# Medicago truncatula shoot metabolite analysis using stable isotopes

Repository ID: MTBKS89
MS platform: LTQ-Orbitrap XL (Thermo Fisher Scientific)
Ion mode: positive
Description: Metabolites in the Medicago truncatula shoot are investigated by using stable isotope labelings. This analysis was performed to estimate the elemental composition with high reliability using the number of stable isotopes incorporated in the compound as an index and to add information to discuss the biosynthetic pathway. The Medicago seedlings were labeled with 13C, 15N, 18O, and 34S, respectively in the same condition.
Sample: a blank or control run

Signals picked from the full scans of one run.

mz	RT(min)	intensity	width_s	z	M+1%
404.246	29.76	7.9e3	154	-	-
243.159	29.80	8.6e3	44	-	-
245.137	29.80	8.5e3	156	-	-
274.201	29.88	7.8e3	16	-	-
223.988	29.91	1.9e4	1100	-	-
195.084	29.91	1.0e4	62	-	-
384.296	29.95	2.5e4	28	-	-
389.251	29.95	2.1e4	28	-	-
144.077	29.95	1.4e4	499	-	-
367.269	29.95	1.2e4	30	-	-
389.236	29.99	1.3e4	661	-	-
352.197	29.99	8.2e3	23	-	-
212.165	30.03	3.0e4	12	-	-
165.113	30.03	1.4e4	186	-	-
283.154	30.03	7.9e3	14	-	-
122.547	30.07	7.8e3	19	-	-
297.168	30.11	9.6e3	94	-	-
243.178	30.11	8.9e3	83	-	-
211.169	30.15	8.0e3	34	-	-
192.944	30.15	8.0e3	81	-	-
318.191	30.19	2.8e4	83	-	-
188.617	30.19	8.4e3	35	-	-
301.165	30.26	1.1e4	21	-	-
212.149	30.26	7.7e3	14	-	-
193.131	30.30	9.2e3	92	-	-
329.287	30.30	8.2e3	104	-	-
272.201	30.30	7.9e3	83	-	-
378.249	30.38	2.0e4	510	-	-
392.264	30.38	9.6e3	111	-	-
246.128	30.38	8.2e3	30	-	-
188.620	30.41	8.8e3	144	-	-
247.167	30.41	7.9e3	32	-	-
102.532	30.41	7.8e3	14	-	-
125.071	30.45	1.6e4	569	-	-
293.196	30.49	2.2e4	23	-	-
172.977	30.49	9.4e3	88	-	-
329.196	30.49	7.9e3	62	-	-
315.178	30.53	2.2e4	25	-	-
323.147	30.53	2.2e4	65	-	-
310.223	30.57	1.3e4	21	-	-
324.202	30.57	9.4e3	101	-	-
122.096	30.57	8.8e3	90	-	-
211.169	30.57	7.8e3	44	-	-
169.122	30.60	1.1e4	44	-	-
179.107	30.60	8.0e3	21	-	-
409.202	30.68	1.2e4	101	-	-
200.165	30.68	8.9e3	16	-	-
239.164	30.68	8.5e3	32	-	-
577.258	30.68	8.1e3	16	-	-
339.142	30.68	8.0e3	95	-	-
256.154	30.72	1.2e4	44	-	-
225.148	30.72	8.7e3	63	-	-
404.247	30.72	8.0e3	37	-	-
577.282	30.80	1.0e4	23	-	-
226.155	30.80	8.0e3	28	-	-
144.982	30.84	1.3e4	538	-	-
404.231	30.84	1.2e4	25	-	-
185.006	30.84	9.0e3	28	-	-
188.629	30.84	9.0e3	230	-	-
154.967	30.84	8.1e3	65	-	-
138.066	30.87	9.0e3	150	-	-
188.630	30.87	8.9e3	325	-	-
360.202	30.87	8.2e3	47	-	-
422.257	30.91	1.5e4	312	-	-
577.194	30.91	1.1e4	19	-	-
188.625	30.91	9.4e3	318	-	-
440.268	30.95	3.2e4	391	-	-
458.278	30.95	2.6e4	384	-	-
200.261	30.95	1.5e4	79	-	-
369.210	30.95	1.4e4	137	-	-
308.207	30.95	1.1e4	95	-	-
188.628	30.95	9.5e3	178	-	-
188.633	30.95	9.4e3	323	-	-
299.258	30.95	9.1e3	16	-	-
239.164	30.95	8.9e3	14	-	-
213.112	30.95	8.7e3	21	-	-
253.143	30.99	1.0e4	127	-	-
493.017	31.03	2.6e4	14	-	-
336.238	31.03	1.0e4	148	-	-
1321.985	31.03	7.9e3	30	-	-
119.014	31.07	2.9e4	250	-	-
353.157	31.07	1.6e4	42	-	-
358.222	31.07	8.3e3	62	-	-
122.096	31.07	8.0e3	32	-	-
289.165	31.11	9.1e3	26	-	-
103.095	31.15	8.4e3	127	-	-
188.637	31.15	7.9e3	21	-	-
182.962	31.15	7.7e3	57	-	-
348.202	31.18	1.8e4	183	-	-
577.171	31.18	1.0e4	28	-	-
102.532	31.18	8.8e3	64	-	-
239.164	31.18	8.7e3	17	-	-
121.034	31.22	1.2e4	199	-	-
153.127	31.26	8.4e3	118	-	-
188.643	31.26	8.0e3	339	-	-
334.223	31.30	2.6e4	45	-	-
199.133	31.30	1.5e4	115	-	-
256.146	31.30	1.0e4	94	-	-
576.507	31.38	8.5e3	45	-	-
257.138	31.42	9.3e3	222	-	-
411.199	31.42	8.7e3	34	-	-
283.115	31.50	1.0e4	15	-	-
211.169	31.50	8.8e3	56	-	-
577.328	31.50	8.3e3	50	-	-
396.259	31.54	1.3e4	269	-	-
261.133	31.54	1.2e4	15	-	-
243.122	31.54	1.0e4	122	-	-
427.230	31.54	9.4e3	73	-	-
215.146	31.62	1.0e4	144	-	-
289.237	31.66	9.8e3	139	-	-
110.522	31.66	9.2e3	45	-	-
577.273	31.66	9.0e3	46	-	-
125.082	31.70	2.1e4	797	-	-
241.144	31.70	1.3e4	148	-	-
258.170	31.74	2.1e4	27	-	-
293.212	31.74	1.0e4	108	-	-
441.272	31.74	8.4e3	56	-	-
133.086	31.74	7.9e3	56	-	-
313.162	31.79	1.4e4	136	-	-
286.201	31.79	9.6e3	46	-	-
272.186	31.79	9.0e3	20	-	-
577.247	31.79	8.1e3	22	-	-
353.214	31.83	2.2e4	32	-	-
237.149	31.83	1.4e4	25	-	-
263.125	31.83	7.7e3	17	-	-
239.164	31.91	1.3e4	58	-	-
833.241	31.91	8.1e3	12	-	-
173.117	31.91	7.8e3	25	-	-
387.220	31.95	1.7e4	275	-	-
195.091	31.95	8.6e3	15	-	-
213.112	31.95	8.2e3	63	-	-
247.167	31.95	7.9e3	25	-	-
393.240	32.03	1.0e4	51	-	-
427.230	32.03	9.6e3	139	-	-
285.290	32.07	3.1e4	10	-	-
353.193	32.07	1.5e4	19	-	-
438.270	32.07	1.1e4	80	-	-
315.180	32.07	9.9e3	92	-	-
466.293	32.07	8.0e3	79	-	-
423.199	32.11	9.9e3	53	-	-
127.075	32.11	8.0e3	147	-	-
372.329	32.16	9.1e3	85	-	-
293.136	32.16	8.0e3	63	-	-
264.084	32.16	8.0e3	63	-	-
269.137	32.20	8.3e3	94	-	-
185.154	32.24	1.0e4	173	-	-
337.162	32.24	1.0e4	188	-	-
577.333	32.24	1.0e4	31	-	-
445.223	32.24	1.0e4	294	-	-
335.219	32.24	9.7e3	84	-	-
184.961	32.24	8.0e3	95	-	-
252.189	32.24	8.0e3	88	-	-
599.504	32.24	7.9e3	51	-	-
162.086	32.27	9.1e3	9	-	-
188.629	32.27	8.2e3	134	-	-
188.620	32.27	8.1e3	154	-	-
289.249	32.31	1.6e4	9	-	-
172.978	32.31	7.7e3	93	-	-
301.165	32.39	1.7e4	43	-	-
136.022	32.39	1.6e4	33	-	-
229.162	32.39	1.2e4	164	-	-
382.247	32.39	1.1e4	43	-	-
225.148	32.39	9.0e3	93	-	-
439.231	32.39	7.9e3	21	-	-
439.194	32.39	7.7e3	43	-	-
442.338	32.43	2.0e4	34	-	-
447.293	32.43	1.4e4	27	-	-
323.183	32.43	8.3e3	21	-	-
196.085	32.43	8.2e3	42	-	-
402.249	32.43	8.1e3	26	-	-
408.223	32.47	3.3e4	29	-	-
100.521	32.47	3.1e4	198	-	-
436.182	32.47	2.2e4	10	-	-
396.222	32.47	9.9e3	19	-	-
197.154	32.47	8.4e3	14	-	-
422.239	32.47	8.0e3	78	-	-
413.178	32.51	2.7e4	17	-	-
313.177	32.51	9.6e3	27	-	-
209.138	32.51	8.2e3	34	-	-
239.164	32.55	1.4e4	32	-	-
309.206	32.55	1.1e4	288	-	-
239.128	32.55	9.0e3	181	-	-
804.552	32.55	8.9e3	61	-	-
227.954	32.55	8.8e3	75	-	-
435.251	32.59	1.0e4	24	-	-
271.190	32.59	9.6e3	34	-	-
110.522	32.59	8.1e3	29	-	-
391.252	32.59	7.8e3	63	-	-
289.165	32.63	1.7e4	29	-	-
293.172	32.63	1.1e4	27	-	-
253.180	32.63	1.1e4	70	-	-
349.198	32.63	8.9e3	122	-	-
483.257	32.63	7.8e3	46	-	-
354.249	32.67	2.3e4	38	-	-
359.203	32.67	1.6e4	27	-	-
247.167	32.67	8.7e3	68	-	-
323.240	32.67	8.1e3	92	-	-
271.115	32.71	1.3e4	43	-	-
321.167	32.71	1.1e4	47	-	-
344.243	32.71	7.8e3	42	-	-
801.049	32.71	7.7e3	105	-	-
285.170	32.75	1.2e4	318	-	-
299.186	32.80	1.5e4	27	-	-
316.212	32.80	9.1e3	88	-	-
705.471	32.80	8.4e3	29	-	-
296.147	32.80	8.2e3	44	-	-
344.207	32.80	8.0e3	56	-	-
181.122	32.84	1.5e4	402	-	-
169.122	32.88	8.0e3	27	-	-
359.208	32.88	7.7e3	17	-	-
339.142	32.92	2.7e4	29	-	-
288.253	32.92	2.4e4	7	-	-
261.149	32.92	1.0e4	153	-	-
411.264	32.92	9.3e3	61	-	-
210.170	32.92	8.3e3	64	-	-
328.248	32.92	7.8e3	61	-	-
243.159	32.96	1.8e4	39	-	-
230.175	32.96	1.6e4	22	-	-
337.274	32.96	7.8e3	49	-	-
213.149	33.00	2.3e4	66	-	-
319.212	33.00	1.4e4	10	-	-
195.138	33.00	1.4e4	135	-	-
271.188	33.00	1.3e4	169	-	-
265.141	33.00	1.0e4	37	-	-
258.206	33.00	9.8e3	12	-	-
253.143	33.00	9.0e3	145	-	-
235.131	33.00	8.5e3	17	-	-
487.215	33.00	8.2e3	61	-	-
482.260	33.04	1.3e4	44	-	-
179.107	33.04	1.0e4	278	-	-
329.196	33.04	9.4e3	117	-	-
360.202	33.04	8.1e3	83	-	-
225.185	33.08	7.9e3	22	-	-
315.181	33.08	7.7e3	49	-	-
283.154	33.12	1.1e4	361	-	-
120.015	33.12	1.1e4	71	-	-
222.128	33.12	9.3e3	69	-	-
243.123	33.12	8.7e3	27	-	-
278.100	33.12	8.5e3	49	-	-
299.204	33.12	8.4e3	74	-	-
307.152	33.12	7.7e3	42	-	-
171.006	33.12	7.7e3	20	-	-
306.222	33.16	8.8e3	52	-	-
375.256	33.20	1.7e4	320	-	-
200.263	33.20	1.4e4	100	-	-
311.186	33.20	1.1e4	88	-	-
411.218	33.24	2.0e4	37	-	-
577.027	33.24	1.1e4	15	-	-
406.262	33.24	1.0e4	25	-	-
269.138	33.24	9.7e3	22	-	-
110.071	33.24	9.1e3	32	-	-
439.194	33.24	7.9e3	37	-	-
705.471	33.29	8.8e3	17	-	-
873.480	33.29	7.7e3	22	-	-
741.548	33.33	9.7e3	76	-	-
368.264	33.37	1.9e4	22	-	-
373.220	33.37	1.9e4	22	-	-
256.146	33.37	9.0e3	34	-	-
214.180	33.41	1.6e4	22	-	-
200.264	33.41	1.3e4	12	-	-
351.238	33.41	9.0e3	12	-	-
252.189	33.41	8.1e3	22	-	-
251.127	33.45	1.1e4	79	-	-
269.138	33.45	9.3e3	49	-	-
388.270	33.45	8.9e3	79	-	-
239.164	33.49	1.1e4	34	-	-
327.178	33.49	1.1e4	44	-	-
510.291	33.49	1.0e4	52	-	-
391.252	33.49	9.6e3	153	-	-
422.275	33.49	8.1e3	49	-	-
324.202	33.49	7.9e3	42	-	-
328.145	33.53	1.4e4	37	-	-
191.164	33.61	1.9e4	12	-	-
239.164	33.61	1.4e4	101	-	-
343.212	33.61	1.1e4	152	-	-
388.233	33.61	9.9e3	134	-	-
343.172	33.61	9.8e3	32	-	-
271.209	33.65	9.6e3	30	-	-
183.138	33.65	9.1e3	32	-	-
296.147	33.70	8.2e3	12	-	-
274.165	33.70	8.0e3	34	-	-
497.236	33.70	7.9e3	12	-	-
214.253	33.74	2.8e4	10	-	-
577.028	33.74	9.3e3	15	-	-
212.631	33.74	8.5e3	25	-	-
110.071	33.74	8.4e3	27	-	-
223.133	33.74	8.3e3	15	-	-
392.264	33.78	1.6e4	22	1	40
431.256	33.78	9.3e3	15	-	-
253.216	33.78	8.3e3	105	-	-
360.238	33.82	2.2e4	418	-	-
365.194	33.82	1.8e4	286	-	-
348.238	33.82	9.7e3	34	-	-
374.254	33.82	9.0e3	44	-	-
379.173	33.82	8.6e3	81	-	-
285.170	33.82	8.1e3	17	-	-
121.101	33.82	7.7e3	71	-	-
139.075	33.86	1.4e4	532	-	-
424.254	33.86	1.3e4	103	-	-
325.162	33.86	1.2e4	177	-	-
336.311	33.86	1.1e4	128	-	-
393.292	33.86	1.1e4	74	-	-
139.112	33.86	8.0e3	101	-	-
396.223	33.90	2.3e4	27	-	-
169.122	33.90	8.6e3	54	-	-
167.107	33.90	8.2e3	22	-	-
309.167	33.94	1.7e4	32	-	-
470.260	33.94	1.5e4	44	-	-
213.149	33.94	1.5e4	230	-	-
475.215	33.94	1.1e4	52	-	-
300.181	33.94	9.9e3	22	-	-
200.270	33.98	1.4e4	54	-	-
304.212	33.98	1.2e4	123	-	-
287.149	33.98	9.1e3	57	-	-
263.185	33.98	8.5e3	20	-	-
113.060	34.02	1.7e4	912	-	-
410.239	34.02	1.5e4	98	-	-
135.102	34.02	1.1e4	123	-	-
411.770	34.02	9.5e3	44	-	-
225.149	34.02	9.0e3	34	-	-
243.159	34.02	7.9e3	12	-	-
230.248	34.07	2.4e4	10	-	-
255.196	34.07	1.4e4	76	-	-
469.314	34.07	1.4e4	437	-	-
111.081	34.07	1.1e4	551	-	-
100.510	34.07	1.0e4	42	-	-
217.162	34.07	9.0e3	106	-	-
316.248	34.11	1.3e4	12	-	-
209.138	34.11	9.2e3	79	-	-
544.297	34.11	7.8e3	27	-	-
449.267	34.15	2.1e4	426	-	-
269.175	34.15	1.3e4	408	-	-
737.497	34.15	9.1e3	20	-	-
408.259	34.19	2.7e4	138	-	-
102.532	34.19	9.1e3	22	-	-
299.204	34.23	8.7e3	32	-	-
420.315	34.23	7.7e3	54	-	-
265.178	34.27	1.2e4	30	-	-
494.296	34.27	1.0e4	176	-	-
259.152	34.27	9.3e3	15	-	-
229.143	34.27	9.1e3	17	-	-
301.201	34.31	1.4e4	32	-	-
528.302	34.31	9.7e3	37	-	-
444.299	34.31	9.1e3	160	-	-
225.185	34.31	9.0e3	69	-	-
333.204	34.31	7.7e3	91	-	-
522.291	34.31	7.7e3	34	-	-
288.217	34.35	1.2e4	52	-	-
341.197	34.35	1.0e4	118	-	-
873.481	34.35	8.8e3	69	-	-
200.273	34.39	1.5e4	62	-	-
395.168	34.39	8.0e3	22	-	-
221.637	34.43	8.5e3	25	-	-
571.273	34.43	8.5e3	25	-	-
323.183	34.43	8.3e3	44	-	-
257.138	34.43	8.0e3	17	-	-
185.115	34.43	8.0e3	42	-	-
398.242	34.43	7.9e3	25	-	-
341.157	34.48	2.4e4	62	-	-
381.232	34.48	9.5e3	52	-	-
427.194	34.48	8.5e3	27	-	-
329.196	34.48	7.7e3	22	-	-
287.141	34.52	1.5e4	12	-	-
258.206	34.56	1.6e4	10	-	-
223.154	34.56	8.5e3	27	-	-
470.260	34.56	8.5e3	20	-	-
353.215	34.56	8.1e3	30	-	-
253.180	34.60	9.8e3	175	-	-
329.232	34.60	8.4e3	32	-	-
313.219	34.60	8.1e3	49	-	-
222.128	34.60	7.9e3	25	-	-
247.167	34.64	1.1e4	171	-	-
361.162	34.68	2.3e4	12	-	-
293.172	34.68	1.7e4	44	-	-
351.178	34.68	1.5e4	54	-	-
386.187	34.68	1.4e4	76	-	-
257.175	34.68	1.2e4	25	-	-
229.142	34.68	1.0e4	188	-	-
183.138	34.68	7.7e3	32	-	-
232.170	34.72	8.0e3	27	-	-
365.278	34.76	2.0e4	10	-	-
227.164	34.76	1.2e4	325	-	-
478.301	34.76	8.9e3	76	-	-
448.291	34.76	8.4e3	74	-	-
268.116	34.81	1.2e4	32	-	-
393.292	34.81	1.1e4	52	-	-
259.152	34.81	8.6e3	17	-	-
394.298	34.81	8.6e3	30	-	-
267.120	34.81	8.4e3	25	-	-
185.154	34.81	8.0e3	22	-	-
383.204	34.85	1.6e4	372	-	-
399.264	34.85	1.6e4	91	-	-
343.173	34.85	1.3e4	44	-	-
261.149	34.85	1.3e4	89	-	-
330.228	34.85	1.2e4	76	-	-
213.112	34.85	1.0e4	22	-	-
737.497	34.85	1.0e4	25	-	-
356.217	34.85	9.9e3	52	-	-
175.090	34.85	9.3e3	49	-	-
221.637	34.85	9.1e3	17	-	-
